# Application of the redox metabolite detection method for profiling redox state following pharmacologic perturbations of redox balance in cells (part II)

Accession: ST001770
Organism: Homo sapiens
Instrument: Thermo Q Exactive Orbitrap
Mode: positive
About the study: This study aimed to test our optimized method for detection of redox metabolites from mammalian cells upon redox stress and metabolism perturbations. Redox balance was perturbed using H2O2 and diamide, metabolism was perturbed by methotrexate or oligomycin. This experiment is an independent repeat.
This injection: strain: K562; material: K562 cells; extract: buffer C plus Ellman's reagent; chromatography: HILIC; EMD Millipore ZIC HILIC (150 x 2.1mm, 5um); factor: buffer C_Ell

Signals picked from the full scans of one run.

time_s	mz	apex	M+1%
731	416.985	6.6e4	-
731	384.077	6.1e4	-
731	605.922	4.6e4	-
733	362.984	7.8e5	7
733	238.092	4.1e5	-
733	824.970	1.8e5	-
733	256.030	1.6e5	-
733	482.934	1.0e5	-
733	320.060	9.4e4	-
733	868.930	6.3e4	-
733	364.202	6.1e4	-
733	340.062	5.7e4	-
733	244.117	4.9e4	-
733	289.980	4.5e4	-
733	365.206	4.5e4	-
735	621.818	1.4e5	-
735	297.056	1.1e5	-
735	152.056	1.0e5	-
735	230.990	8.4e4	-
735	172.097	5.3e4	-
737	621.568	4.3e5	-
737	112.050	6.6e4	-
737	143.106	5.2e4	-
737	272.007	4.9e4	-
737	144.138	4.7e4	-
739	967.957	6.2e4	-
739	927.997	5.6e4	-
742	606.084	9.9e5	21
742	621.192	4.2e5	-
742	628.065	2.0e5	-
742	823.986	8.3e4	-
742	184.065	5.4e4	-
742	250.188	4.8e4	-
742	372.065	4.6e4	-
744	621.317	6.2e5	-
744	710.506	2.0e5	-
744	828.589	1.5e5	-
744	112.050	1.3e5	-
744	263.087	6.8e4	-
744	966.973	6.4e4	-
744	650.047	5.0e4	-
744	546.986	4.7e4	-
744	706.224	4.7e4	-
744	300.201	4.6e4	-
746	710.076	9.0e5	-
746	505.973	6.7e5	8
746	709.790	6.2e5	-
746	621.443	5.2e5	-
746	505.959	4.8e5	-
746	710.363	3.9e5	-
746	828.088	3.4e5	75
746	306.092	3.1e5	-
746	521.938	1.9e5	-
746	617.063	1.0e5	-
746	617.822	1.0e5	-
746	603.938	8.7e4	-
746	845.966	8.0e4	-
746	619.914	7.5e4	-
746	400.243	6.8e4	-
746	625.921	6.8e4	-
746	351.150	6.4e4	-
746	527.940	6.3e4	-
746	562.964	5.4e4	-
746	139.112	5.4e4	-
746	543.919	5.3e4	-
746	282.221	5.1e4	-
746	141.091	4.6e4	-
748	369.249	8.8e5	20
748	710.219	7.0e5	-
748	616.081	2.5e5	-
748	709.647	2.4e5	49
748	527.958	1.9e5	-
748	621.066	1.6e5	-
748	191.139	1.5e5	-
748	185.128	1.5e5	-
748	353.002	1.4e5	-
748	404.025	1.2e5	-
748	827.754	1.0e5	-
748	638.063	8.7e4	-
748	328.074	8.0e4	-
748	495.074	6.5e4	-
748	223.063	5.1e4	-
748	177.113	4.6e4	-
748	193.143	4.5e4	-
750	709.933	9.2e5	-
750	155.079	2.9e5	-
750	157.170	2.7e5	-
750	621.693	2.6e5	-
750	344.184	2.6e5	-
750	70.065	2.2e5	-
750	151.096	1.3e5	-
750	177.061	9.4e4	-
750	371.013	6.4e4	-
750	275.037	6.2e4	-
750	639.047	5.7e4	-
750	392.995	4.8e4	-
750	543.958	4.6e4	-
750	298.096	4.5e4	-
750	198.127	4.4e4	-
752	357.249	4.1e5	17
752	165.088	7.8e4	-
752	374.062	4.9e4	-
752	399.346	4.6e4	-
755	236.998	1.9e5	-
755	434.334	5.5e4	-
755	123.117	4.6e4	-
755	290.268	4.4e4	-
757	424.101	4.7e5	17
757	933.942	2.1e5	-
757	933.998	1.3e5	-
757	446.083	9.2e4	-
757	179.128	9.2e4	-
757	549.937	4.9e4	-
759	933.774	2.3e5	-
759	933.553	1.9e5	-
759	988.585	1.9e5	-
759	988.347	5.7e4	-
759	409.183	5.1e4	-
759	158.081	4.8e4	-
759	227.175	4.7e4	-
761	189.134	3.7e5	-
761	827.920	3.0e5	-
761	933.719	2.4e5	-
761	988.643	2.2e5	-
761	988.761	2.2e5	-
761	988.466	1.6e5	-
761	988.820	1.4e5	-
761	933.497	1.0e5	239
761	270.148	8.3e4	-
761	235.080	8.2e4	-
761	150.112	7.7e4	-
761	440.267	5.3e4	-
761	230.990	4.6e4	-
763	376.951	1.4e5	-
763	406.948	6.6e4	-
763	476.934	4.7e4	-
763	353.935	4.6e4	-
766	144.102	5.4e5	9
766	828.255	3.1e5	-
766	320.000	2.8e5	-
766	933.886	2.3e5	-
766	384.966	1.7e5	-
766	988.879	1.7e5	-
766	363.923	1.7e5	-
766	477.968	1.7e5	-
766	499.950	1.3e5	-
766	181.990	1.2e5	-
766	304.023	1.1e5	-
766	988.407	9.9e4	-
766	110.071	8.8e4	-
766	176.961	8.1e4	-
766	398.933	8.0e4	-
766	436.941	6.9e4	-
766	225.196	5.3e4	-
766	166.107	5.3e4	-
766	322.033	5.2e4	-
766	152.128	4.9e4	-
766	219.195	4.7e4	-
766	145.049	4.4e4	-
768	234.076	1.0e6	-
768	239.138	9.9e5	14
768	142.948	4.8e5	-
768	129.138	4.6e5	-
768	206.055	3.0e5	-
768	147.168	3.0e5	-
768	988.701	2.6e5	-
768	464.940	2.4e5	-
768	442.958	2.2e5	-
768	278.974	2.1e5	-
768	988.525	1.6e5	-
768	112.112	1.0e5	-
768	458.921	9.3e4	-
768	259.938	9.0e4	-
768	220.925	8.8e4	-
768	284.991	8.0e4	-
768	232.042	7.5e4	-
768	360.973	6.2e4	-
768	291.639	5.3e4	-
768	300.891	5.2e4	-
768	74.060	5.2e4	-
768	193.094	5.0e4	-
768	247.165	5.0e4	-
768	455.883	5.0e4	-
768	382.955	4.6e4	-
768	455.052	4.5e4	-
768	275.207	4.4e4	-
770	130.086	3.3e5	-
770	988.760	2.4e5	-
770	933.663	1.8e5	-
770	175.144	1.6e5	-
770	243.157	1.6e5	-
770	262.906	1.4e5	-
770	296.984	1.1e5	-
770	183.110	9.4e4	-
770	316.187	8.2e4	-
770	203.052	7.6e4	-
770	483.973	7.2e4	-
770	345.049	6.9e4	-
770	172.169	5.9e4	-
770	357.906	5.6e4	-
770	679.897	5.5e4	-
770	578.882	5.2e4	-
770	214.032	4.9e4	-
772	160.075	4.2e5	11
772	306.075	1.0e5	-
772	250.050	8.8e4	-
772	261.120	7.1e4	-
772	236.072	4.4e4	-
772	447.346	4.4e4	-
774	177.102	9.8e4	-
776	626.008	7.1e4	-
776	333.085	6.7e4	-
776	646.986	6.1e4	-
776	934.108	5.4e4	-
776	744.961	5.0e4	-
776	177.113	4.6e4	-
779	603.023	8.6e5	19
779	581.040	2.3e5	20
779	618.986	5.9e4	-
779	318.966	5.5e4	-
779	283.957	5.3e4	-
779	319.160	4.7e4	-
781	422.035	4.5e5	11
781	625.004	4.1e5	-
781	476.078	8.0e4	-
781	212.086	7.2e4	-
781	74.060	5.0e4	-
785	561.943	2.5e5	13
785	621.693	1.2e5	-
785	545.963	1.0e5	-
785	585.958	6.8e4	-
785	659.921	6.3e4	-
785	358.233	6.2e4	-
785	203.150	6.0e4	-
785	431.383	5.6e4	-
785	167.106	5.4e4	-
785	144.138	4.4e4	-
787	545.982	6.0e5	11
787	563.977	3.0e5	28
787	567.963	2.5e5	-
787	444.031	1.0e5	-
787	621.066	9.6e4	-
787	252.997	8.9e4	-
787	586.993	8.0e4	-
787	428.274	7.2e4	-
787	546.968	6.7e4	-
787	681.902	6.3e4	-
787	250.188	5.9e4	-
787	547.965	5.8e4	-
787	308.090	5.1e4	-
787	399.346	4.8e4	-
789	152.056	1.3e5	-
789	583.925	1.3e5	-
789	643.943	9.8e4	-
789	487.213	9.6e4	-
789	665.925	7.5e4	-
789	884.787	7.4e4	-
789	589.944	7.2e4	-
789	238.180	5.6e4	-
789	290.268	5.2e4	-
789	141.091	5.0e4	-
789	464.373	5.0e4	-
789	562.993	5.0e4	-
789	169.122	4.9e4	-
789	374.062	4.8e4	-
789	139.112	4.6e4	-
792	325.160	1.1e5	-
792	218.984	7.7e4	-
794	139.018	5.9e4	-
796	128.953	2.1e5	-
796	164.930	2.0e5	-
796	186.912	5.9e4	-
798	137.065	1.1e5	-
798	162.929	4.9e4	-
798	149.060	4.4e4	-
800	659.747	1.1e5	-
800	217.950	5.1e4	-
800	220.925	5.0e4	-
800	209.153	4.5e4	-
803	147.162	1.2e5	-
803	714.893	8.8e4	-
805	545.964	9.7e4	-
805	215.223	8.9e4	-
805	621.818	7.1e4	-
805	212.105	6.7e4	-
805	212.087	6.0e4	-
805	933.609	5.9e4	-
805	282.221	5.0e4	-
807	670.102	1.5e5	-
807	137.076	1.3e5	-
807	205.086	8.9e4	-
807	163.075	7.8e4	-
807	409.012	6.5e4	-
807	213.094	5.6e4	-
807	409.182	5.1e4	-
807	430.993	4.7e4	-
807	177.091	4.5e4	-
807	82.014	4.5e4	-
807	708.048	4.5e4	-
809	399.144	3.5e5	-
809	289.053	3.2e5	-
809	311.035	2.2e5	-
809	147.106	1.8e5	-
809	137.065	1.7e5	-
809	714.641	1.6e5	-
809	226.086	1.6e5	-
809	189.134	1.6e5	-
809	130.081	1.0e5	-
809	185.068	9.2e4	-
809	692.083	8.6e4	-
809	283.036	7.9e4	-
809	509.090	7.3e4	-
809	429.141	6.4e4	-
809	189.081	5.6e4	-
809	193.143	4.9e4	-
809	267.058	4.9e4	-
811	191.076	9.3e5	8
811	293.217	1.9e5	-
811	714.725	1.3e5	-
811	714.475	1.3e5	-
811	387.030	1.2e5	-
811	331.164	1.1e5	-
811	225.052	1.0e5	-
811	714.558	1.0e5	-
811	212.105	8.9e4	-
811	131.162	6.9e4	-
811	219.189	6.5e4	-
811	267.112	6.0e4	-
811	112.076	5.6e4	-
811	315.199	5.1e4	-
813	84.081	7.9e5	7
813	129.102	7.4e5	7
813	138.068	1.7e5	-
813	359.163	1.6e5	-
813	130.092	9.5e4	-
813	366.214	8.3e4	-
813	255.097	7.8e4	-
813	257.153	7.6e4	-
813	479.122	5.6e4	-
813	139.112	5.4e4	-
813	229.073	4.8e4	-
813	123.117	4.6e4	-
816	155.127	1.0e6	-
816	137.103	5.3e5	-
816	218.186	5.3e5	-
816	304.065	4.3e5	16
816	359.203	3.4e5	-
816	468.182	3.3e5	19
816	148.110	2.4e5	-
816	147.107	2.1e5	-
816	355.154	2.1e5	-
816	137.066	1.2e5	-
816	276.071	1.1e5	-
816	212.084	1.0e5	-
816	130.081	9.7e4	-
816	128.070	9.2e4	-
816	360.032	8.7e4	-
816	512.146	8.7e4	-
816	353.146	8.7e4	-
816	360.195	8.6e4	-
816	250.050	8.5e4	-
816	687.108	8.5e4	-
816	210.108	7.8e4	-
816	400.147	7.4e4	-
816	172.169	7.3e4	-
816	146.159	6.9e4	-
816	223.063	6.4e4	-
816	139.077	6.2e4	-
816	191.102	6.0e4	-
816	154.123	5.1e4	-
816	315.187	4.9e4	-
818	366.040	4.0e5	-
818	367.134	3.5e5	-
818	147.119	1.8e5	-
818	388.022	1.8e5	-
818	464.017	1.4e5	-
818	231.069	1.2e5	-
818	286.055	1.1e5	-
818	665.127	1.0e5	-
818	127.061	8.8e4	-
818	485.998	7.0e4	-
818	209.074	6.7e4	-
818	174.128	6.5e4	-
818	760.582	6.5e4	-
818	555.145	6.1e4	-
818	131.083	6.0e4	-
818	169.133	5.7e4	-
818	714.807	5.7e4	-
818	506.128	5.3e4	-
818	174.123	5.2e4	-
818	172.097	5.1e4	-
818	451.123	4.7e4	-
820	139.075	6.3e4	-
820	177.109	6.0e4	-
820	502.002	5.6e4	-
820	177.091	5.3e4	-
820	150.026	5.1e4	-
820	143.106	4.6e4	-
820	206.055	4.5e4	-
822	233.124	6.9e4	-
